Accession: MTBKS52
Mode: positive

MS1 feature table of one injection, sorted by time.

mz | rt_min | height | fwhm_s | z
211.965 | 1.61 | 2.0e1 | 5 | -
113.965 | 1.62 | 2.8e1 | 3 | -
143.959 | 1.62 | 1.8e1 | 4 | -
381.078 | 1.62 | 3.0e1 | 10 | -
256.130 | 1.62 | 2.2e1 | 6 | -
228.966 | 1.65 | 4.2e1 | 6 | -
130.051 | 1.65 | 4.2e1 | 8 | 1
124.046 | 1.65 | 1.1e1 | 7 | -
229.972 | 1.67 | 1.3e1 | 4 | -
148.054 | 1.67 | 1.3e1 | 4 | -
128.949 | 1.68 | 2.7e1 | 5 | -
113.963 | 1.68 | 2.6e1 | 8 | -
124.050 | 1.68 | 1.0e1 | 5 | -
136.079 | 1.70 | 1.0e1 | 5 | -
322.087 | 1.73 | 1.8e1 | 5 | -
130.964 | 1.73 | 2.2e1 | 5 | -
127.041 | 1.73 | 1.3e1 | 6 | -
275.992 | 1.77 | 1.4e1 | 4 | -
141.959 | 1.78 | 5.7e1 | 16 | -
121.063 | 1.79 | 2.0e1 | 6 | -
364.066 | 1.79 | 1.2e1 | 3 | -
124.050 | 1.81 | 3.7e1 | 5 | -
186.957 | 1.81 | 1.2e1 | 3 | -
142.964 | 1.81 | 1.1e1 | 3 | -
130.052 | 1.82 | 6.5e1 | 4 | -
514.123 | 1.82 | 5.5e1 | 3 | -
104.106 | 1.83 | 1.4e1 | 8 | -
310.144 | 1.83 | 1.2e1 | 3 | -
111.016 | 1.83 | 1.0e1 | 6 | -
229.155 | 1.84 | 6.1e1 | 6 | -
416.012 | 1.86 | 4.3e1 | 2 | 1
119.048 | 1.89 | 5.2e1 | 4 | 1
614.158 | 1.89 | 4.8e1 | 3 | -
137.076 | 1.89 | 3.3e1 | 5 | -
201.994 | 1.89 | 1.5e1 | 4 | -
462.917 | 1.89 | 1.0e1 | 3 | -
166.060 | 1.89 | 5.5e1 | 10 | -
241.152 | 1.89 | 4.4e1 | 5 | -
484.111 | 1.89 | 4.1e1 | 4 | -
666.064 | 1.89 | 2.5e1 | 3 | -
